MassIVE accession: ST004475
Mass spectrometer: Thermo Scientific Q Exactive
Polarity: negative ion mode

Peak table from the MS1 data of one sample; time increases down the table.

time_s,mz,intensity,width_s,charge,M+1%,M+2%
694,136.863,3.3e4,23,-,-,-
695,97.000,7.5e4,5,-,-,-
695,141.070,1.8e5,4,-,-,-
695,83.049,4.5e4,18,-,-,-
697,96.939,7.2e4,4,-,-,-
698,97.001,6.1e4,4,-,-,-
699,105.955,4.1e4,8,-,-,-
700,156.999,9.0e4,6,-,-,-
701,98.974,4.1e4,8,-,-,-
701,181.947,3.8e4,214,-,-,-
704,105.955,3.4e4,4,-,-,-
704,141.070,1.8e5,4,-,-,-
709,105.955,4.1e4,6,-,-,-
709,242.176,6.3e4,311,-,-,-
709,98.974,4.1e4,4,-,-,-
710,156.998,7.6e4,14,-,-,-
711,96.939,6.4e4,9,-,-,-
713,141.071,1.8e5,8,-,-,-
713,97.000,6.4e4,14,-,-,-
713,83.049,4.5e4,37,-,-,-
714,83.001,3.8e4,4,-,-,-
717,156.998,7.4e4,5,-,-,-
719,96.939,6.0e4,10,-,-,-
723,98.974,3.5e4,7,-,-,-
724,105.955,4.4e4,6,-,-,-
727,98.974,3.9e4,8,-,-,-
728,141.071,1.8e5,9,-,-,-
732,140.963,1.7e5,9,-,-,-
732,204.971,6.1e4,93,-,-,-
735,141.071,1.6e5,3,-,-,-
736,156.998,7.7e4,17,-,-,-
737,97.000,5.9e4,10,-,-,-
738,98.974,3.5e4,6,-,-,-
739,115.004,4.1e4,14,-,-,-
739,141.071,1.8e5,4,-,-,-
741,140.964,1.6e5,4,-,-,-
741,105.955,4.1e4,4,-,-,-
742,156.998,7.6e4,9,-,-,-
743,259.119,8.6e4,355,-,-,-
743,96.939,6.1e4,3,-,-,-
743,180.924,4.9e4,134,-,-,-
743,83.001,4.4e4,8,-,-,-
744,277.129,5.3e4,258,-,-,-
744,136.863,3.8e4,64,-,-,-
744,83.001,4.8e4,21,-,-,-
744,161.082,3.6e4,191,-,-,-
744,291.145,3.5e4,188,-,-,-
744,258.182,3.3e4,12,-,-,-
746,96.939,6.8e4,15,-,-,-
746,245.103,4.2e4,239,-,-,-
746,140.963,2.0e5,7,-,-,-
746,215.092,7.8e4,198,-,-,-
746,217.108,4.0e4,128,-,-,-
746,289.129,3.3e4,121,-,-,-
748,115.004,5.1e4,12,-,-,-
749,96.939,6.3e4,15,-,-,-
749,141.070,2.1e5,12,-,-,-
749,105.955,4.8e4,7,-,-,-
749,83.049,4.7e4,18,-,-,-
750,203.092,4.2e4,186,-,-,-
752,141.071,1.5e5,4,-,-,-
752,231.087,5.0e4,233,-,-,-
754,140.964,2.1e5,11,-,-,-
754,105.955,4.4e4,9,-,-,-
755,141.071,2.1e5,6,-,-,-
755,97.000,6.8e4,19,-,-,-
755,115.004,5.2e4,4,-,-,-
757,223.020,1.7e5,157,-,-,-
757,105.955,4.8e4,7,-,-,-
759,141.070,1.4e5,4,-,-,-
759,282.958,1.0e5,92,-,-,-
759,155.874,4.6e4,180,-,-,-
759,224.803,3.8e4,70,-,-,-
761,99.926,1.8e5,51,-,-,-
762,146.966,3.0e5,122,-,-,-
762,141.071,2.0e5,2,-,-,-
763,234.976,7.4e4,65,-,-,-
763,246.981,6.0e4,81,-,-,-
763,202.026,5.4e4,40,-,-,-
763,217.108,3.6e4,19,-,-,-
764,140.963,2.1e5,4,-,-,-
764,260.976,1.1e5,294,-,-,-
764,96.939,7.6e4,14,-,-,-
764,83.001,4.3e4,33,-,-,-
765,105.955,4.5e4,6,-,-,-
765,200.955,3.6e4,104,-,-,-
766,143.916,1.4e5,46,-,-,-
767,98.025,3.2e5,2,-,-,-
767,116.035,1.7e5,2,-,-,-
767,130.051,9.4e4,2,-,-,-
767,118.051,8.8e4,2,-,-,-
767,127.997,8.5e4,57,-,-,-
767,92.034,7.7e4,2,-,-,-
767,144.067,6.9e4,2,-,-,-
767,143.991,6.6e4,86,-,-,-
767,158.082,6.2e4,2,-,-,-
767,124.052,6.0e4,2,-,-,-
767,77.015,4.9e4,2,-,-,-
767,172.098,4.6e4,2,-,-,-
767,116.973,4.1e4,7,-,-,-
